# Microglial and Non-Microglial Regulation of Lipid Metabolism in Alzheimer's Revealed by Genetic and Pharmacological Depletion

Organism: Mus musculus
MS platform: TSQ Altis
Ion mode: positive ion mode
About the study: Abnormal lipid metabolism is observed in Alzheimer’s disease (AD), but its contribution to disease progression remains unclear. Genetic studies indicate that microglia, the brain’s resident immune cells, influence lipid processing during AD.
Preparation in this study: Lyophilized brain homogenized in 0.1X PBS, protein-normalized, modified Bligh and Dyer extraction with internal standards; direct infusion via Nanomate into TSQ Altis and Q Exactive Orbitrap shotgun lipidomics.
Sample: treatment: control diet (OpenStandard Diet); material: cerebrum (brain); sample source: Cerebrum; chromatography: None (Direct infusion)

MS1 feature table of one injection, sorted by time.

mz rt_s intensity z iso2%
912.1 21 3.8e5 - -
985.9 22 3.6e5 - -
974.7 22 3.2e5 - -
948.3 22 2.8e5 - -
916.2 22 2.3e5 - -
856.9 23 4.3e5 - -
881.6 23 4.2e5 - -
870.8 23 3.6e5 - -
962.8 23 3.5e5 - -
976.7 23 3.5e5 - -
703.5 24 7.3e5 - -
945.8 24 4.2e5 - -
728.8 24 3.3e5 - -
964.5 24 3.0e5 - -
982.9 24 2.9e5 - -
702.6 25 5.2e5 - -
672.7 25 3.3e5 - -
927.3 25 3.0e5 - -
906.3 25 2.7e5 - -
951.4 25 2.6e5 - -
856.2 26 3.8e5 - -
928.0 26 3.1e5 - -
960.5 26 2.3e5 - -
888.6 27 3.7e5 - -
940.1 27 3.6e5 - -
898.0 27 3.3e5 - -
938.3 27 3.1e5 - -
896.1 27 3.0e5 - -
986.6 27 3.0e5 - -
920.2 27 3.0e5 - -
640.7 28 5.3e5 - -
922.6 28 3.7e5 - -
893.1 28 2.3e5 - -
748.9 29 5.1e5 - -
971.3 29 3.9e5 - -
887.9 29 3.8e5 - -
931.3 29 3.6e5 - -
963.1 29 3.2e5 - -
970.4 29 3.1e5 - -
921.2 29 3.1e5 - -
869.8 30 4.8e5 - -
929.8 30 4.4e5 - -
947.7 30 3.8e5 - -
954.3 30 3.4e5 - -
933.4 30 2.7e5 - -
999.5 31 3.4e5 - -
996.9 31 3.1e5 - -
880.1 31 2.6e5 - -
706.1 32 3.3e5 - -
949.9 32 3.2e5 - -
959.5 32 3.1e5 - -
956.6 32 3.0e5 - -
878.2 32 2.6e5 - -
902.8 33 5.7e5 - -
828.8 34 5.6e5 - -
963.8 34 3.6e5 - -
862.0 34 3.3e5 - -
956.3 34 3.1e5 - -
966.1 34 2.2e5 - -
857.7 35 5.5e5 - -
887.4 35 3.9e5 - -
968.1 35 3.7e5 - -
991.7 35 3.4e5 - -
979.0 35 3.2e5 - -
988.9 35 3.2e5 - -
952.5 35 2.9e5 - -
923.0 35 2.6e5 - -
986.8 36 3.5e5 - -
907.4 36 3.3e5 - -
993.2 36 3.1e5 - -
988.3 36 2.8e5 - -
982.5 36 2.7e5 - -
969.4 37 4.3e5 - -
983.6 37 3.6e5 - -
975.5 38 3.0e5 1 -
955.3 38 2.3e5 - -
990.0 39 3.6e5 - -
973.8 39 3.6e5 - -
972.8 39 3.4e5 - -
963.3 39 2.8e5 - -
980.9 39 2.7e5 - -
910.8 40 2.9e5 - -
885.0 41 3.5e5 - -
992.3 41 2.0e5 - -
928.9 42 3.2e5 - -
957.7 43 3.6e5 - -
943.7 43 3.4e5 - -
935.0 43 3.2e5 - -
899.3 43 3.1e5 - -
969.0 44 5.7e5 1 -
868.7 44 3.7e5 - -
749.6 45 6.0e5 - -
864.3 45 3.8e5 - -
957.0 45 3.4e5 - -
953.5 45 3.4e5 1 -
905.5 45 3.3e5 - -
960.0 45 3.2e5 - -
980.6 45 3.1e5 1 -
974.6 45 2.8e5 - -
728.0 45 2.8e5 - -
916.4 45 2.3e5 - -
967.7 46 5.9e5 - -
939.8 46 3.4e5 1 -
728.9 46 3.4e5 - -
904.4 46 3.2e5 - -
926.1 46 3.2e5 - -
896.0 46 3.1e5 - -
672.6 47 4.2e5 - -
985.7 47 3.6e5 - -
866.0 47 3.0e5 - -
626.7 47 2.9e5 - -
967.1 47 2.7e5 - -
994.6 47 2.7e5 - -
715.8 48 5.1e5 - -
906.4 48 3.6e5 - -
907.9 48 3.6e5 - -
979.6 48 3.5e5 - -
907.2 48 3.4e5 - -
607.0 48 3.2e5 - -
690.7 48 3.1e5 - -
880.9 48 2.2e5 - -
911.2 48 2.1e5 - -
912.6 49 6.7e5 - -
935.5 49 3.1e5 - -
995.4 49 3.1e5 - -
889.4 49 2.8e5 - -
924.2 49 2.7e5 - -
962.0 49 2.6e5 - -
920.2 50 4.0e5 - -
609.7 50 3.9e5 - -
913.1 50 3.3e5 - -
992.0 50 3.2e5 - -
973.0 50 2.9e5 - -
964.0 50 2.6e5 1 -
955.7 51 6.5e5 - -
933.0 51 2.7e5 - -
624.9 51 2.5e5 - -
909.8 52 4.5e5 - -
910.4 52 4.1e5 - -
993.7 52 3.0e5 - -
943.2 53 2.7e5 - -
991.0 53 1.9e5 - -
665.6 54 4.8e5 - -
887.7 54 4.2e5 1 -
940.0 54 3.4e5 - -
881.3 54 3.1e5 - -
729.9 54 2.7e5 - -
932.3 54 2.7e5 - -
687.6 55 8.7e5 - -
673.1 55 5.9e5 - -
893.2 55 4.7e5 - -
594.5 55 4.2e5 - -
917.5 55 3.6e5 - -
689.1 55 3.3e5 - -
979.9 55 3.1e5 1 -
936.8 55 3.0e5 - -
975.0 55 2.8e5 - -
892.2 55 2.8e5 - -
858.0 55 2.8e5 - -
890.4 55 2.7e5 - -
638.5 56 5.6e5 - -
872.0 56 4.2e5 - -
987.1 56 3.8e5 - -
874.7 56 3.7e5 - -
861.4 56 3.5e5 - -
626.6 56 3.3e5 - -
924.8 56 3.1e5 - -
868.2 56 3.0e5 - -
981.9 56 3.0e5 - -
991.6 56 2.8e5 - -
965.2 56 2.3e5 - -
978.3 56 2.2e5 - -
876.5 57 5.5e5 1 -
939.6 57 3.6e5 1 -
960.9 57 3.6e5 - -
985.3 57 3.1e5 - -
992.6 57 3.1e5 - -
996.3 57 2.1e5 - -
965.6 58 3.4e5 - -
905.8 58 2.9e5 - -
994.3 58 2.9e5 - -
728.7 58 2.9e5 - -
967.6 58 2.8e5 - -
909.3 58 2.6e5 - -
907.2 58 2.1e5 - -
673.6 59 6.5e5 - -
672.6 59 3.3e5 - -
889.7 59 3.2e5 - -
920.7 59 2.8e5 - -
927.1 59 2.8e5 - -
636.8 59 2.5e5 - -
935.1 59 2.3e5 - -
976.3 59 2.2e5 - -
893.6 60 6.4e5 - -
857.4 60 3.5e5 - -
716.3 60 3.3e5 - -
912.1 60 3.3e5 - -
918.7 60 3.0e5 - -
982.4 60 2.6e5 - -
954.0 60 2.3e5 - -
902.3 60 2.3e5 - -
650.7 60 1.7e5 - -
922.0 301 3.6e5 - -
966.5 301 2.4e5 - -
869.1 301 2.4e5 - -
862.2 301 2.3e5 - -
749.3 302 4.2e5 - -
865.8 302 2.9e5 - -
702.9 302 1.7e5 - -
641.2 303 2.5e5 - -
934.2 303 2.1e5 - -
936.1 303 2.1e5 - -
667.0 303 2.0e5 - -
639.1 304 2.3e5 - -
926.1 304 2.1e5 - -
639.9 304 1.8e5 - -
997.3 305 2.6e5 1 -
923.4 305 2.3e5 - -
973.5 305 2.1e5 - -
957.4 305 2.0e5 - -
960.2 305 1.8e5 - -
895.4 305 4.6e5 - -
897.0 305 2.4e5 - -
884.4 305 2.0e5 - -
878.4 306 5.3e5 - -
676.5 306 2.8e5 - -
911.2 306 2.5e5 - -
982.0 306 2.1e5 - -
827.4 307 2.9e5 - -
657.9 307 2.2e5 - -
945.0 308 2.4e5 - -
607.6 308 2.2e5 - -
618.7 309 1.8e5 - -
967.9 309 2.5e5 - -
961.5 309 2.4e5 - -
941.4 309 1.6e5 - -
898.0 310 3.2e5 - -
970.5 310 2.8e5 - -
996.7 310 2.5e5 - -
972.4 310 2.5e5 - -
966.1 310 2.2e5 - -
882.7 310 2.1e5 - -
965.1 310 2.0e5 - -
892.0 310 1.9e5 1 -
952.9 310 1.6e5 - -
608.6 310 1.5e5 - -
674.5 311 9.5e5 - -
950.9 311 3.9e5 - -
857.3 311 3.1e5 - -
917.4 311 2.7e5 - -
906.2 311 2.6e5 - -
933.1 311 2.0e5 - -
809.8 312 5.2e5 - -
947.8 312 4.1e5 1 -
912.0 312 3.1e5 - -
974.8 312 2.5e5 - -
930.2 312 2.5e5 1 -
983.5 312 2.3e5 - -
864.0 312 2.2e5 - -
884.0 312 2.2e5 - -
703.9 312 2.1e5 - -
954.4 312 2.0e5 - -
649.1 312 1.7e5 - -
720.0 312 1.5e5 - -
859.6 313 6.0e5 - -
623.0 313 3.0e5 - -
871.2 313 3.0e5 - -
824.1 313 2.6e5 - -
956.2 313 2.2e5 - -
962.8 313 1.9e5 - -
913.4 313 4.5e5 - -
902.4 313 2.2e5 - -
627.9 313 1.5e5 - -
689.0 314 2.9e5 - -
872.1 314 2.7e5 - -
931.8 314 2.2e5 - -
985.0 314 2.0e5 - -
919.2 314 1.8e5 - -
638.2 316 1.3e5 - -
777.4 317 5.9e5 - -
860.9 317 4.2e5 - -
730.1 317 2.3e5 - -
892.3 317 2.2e5 - -
953.2 317 2.0e5 - -
664.9 317 2.0e5 - -
664.1 317 1.4e5 - -
657.8 317 2.6e5 - -
674.2 318 4.6e5 - -
967.3 318 1.7e5 - -
977.1 318 1.7e5 - -
675.9 319 2.8e5 - -
970.0 319 2.5e5 - -
941.0 319 2.4e5 - -
637.0 319 2.3e5 - -
944.1 319 2.2e5 1 -
977.8 319 2.2e5 - -
990.2 319 2.0e5 - -
635.1 319 1.8e5 - -
920.1 319 1.5e5 - -
826.3 320 2.6e5 - -
882.8 320 2.4e5 - -
922.6 320 2.3e5 - -
927.5 320 2.1e5 - -
610.1 320 1.9e5 - -
949.4 321 2.5e5 - -
935.1 321 2.4e5 - -
998.7 321 2.4e5 - -
980.7 321 2.2e5 - -
625.8 321 1.9e5 - -
624.1 321 1.6e5 - -
659.0 321 4.3e5 - -
984.4 321 2.2e5 1 -
992.1 321 2.1e5 1 -
974.9 321 2.0e5 - -
647.2 322 2.8e5 - -
987.9 322 2.6e5 - -
950.4 322 2.5e5 1 -
938.7 322 2.4e5 - -
943.4 322 2.4e5 - -
998.4 322 2.4e5 - -
986.9 322 2.3e5 - -
643.9 322 2.1e5 - -
957.6 322 2.0e5 - -
892.3 323 5.1e5 - -
685.3 323 3.2e5 - -
698.5 323 2.9e5 - -
926.8 323 2.7e5 - -
690.0 323 2.5e5 - -
974.5 323 2.2e5 - -
677.0 323 2.2e5 - -
963.5 323 2.1e5 - -
932.5 323 2.1e5 - -
971.3 323 2.0e5 - -
877.1 323 1.8e5 - -
980.2 323 1.8e5 - -
674.5 324 1.2e6 - -
857.6 324 3.6e5 - -
901.8 324 3.0e5 - -
884.0 324 2.9e5 - -
955.7 324 2.5e5 1 -
954.7 324 2.5e5 - -
998.9 324 2.5e5 - -
967.7 324 2.3e5 - -
977.4 324 2.3e5 - -
972.8 324 2.2e5 - -
994.2 324 2.1e5 - -
936.4 324 1.8e5 - -
655.8 325 2.2e5 - -
650.6 325 4.1e5 - -
997.4 325 2.8e5 - -
643.1 325 2.5e5 - -
915.3 325 2.5e5 - -
701.2 326 2.5e5 - -
962.9 326 2.2e5 - -
713.2 326 2.1e5 - -
933.0 326 2.0e5 - -
640.9 326 1.8e5 - -
932.3 326 1.7e5 - -
919.0 327 2.1e5 - -
954.3 327 2.0e5 - -
656.4 327 2.0e5 - -
673.6 328 8.3e5 - -
672.3 328 3.9e5 - -
943.7 328 3.0e5 1 -
876.5 328 2.9e5 - -
929.5 328 2.8e5 - -
900.2 328 2.6e5 - -
727.3 328 2.4e5 - -
748.9 328 2.4e5 - -
905.8 328 2.3e5 - -
973.3 328 2.2e5 - -
965.2 328 2.2e5 - -
940.2 328 2.1e5 - -
993.3 328 2.0e5 - -
960.2 328 1.8e5 - -
716.6 329 9.1e5 - -
948.4 329 2.2e5 - -
637.9 329 2.1e5 - -
607.7 329 2.0e5 - -
878.1 329 1.9e5 - -
663.8 329 1.5e5 - -
867.0 329 1.5e5 - -
912.3 329 2.7e5 - -
644.5 330 5.4e5 - -
675.8 330 3.4e5 - -
873.1 330 2.5e5 - -
897.4 330 2.4e5 - -
714.3 330 2.1e5 - -
890.3 330 1.9e5 - -
922.3 330 1.8e5 - -
958.1 330 1.8e5 - -
937.0 330 1.8e5 - -
911.2 331 2.4e5 - -
892.0 331 2.3e5 - -
941.1 331 2.2e5 - -
947.5 331 2.2e5 - -
937.9 331 2.1e5 - -
894.1 331 1.7e5 - -
621.4 332 6.1e5 - -
620.5 332 5.0e5 - -
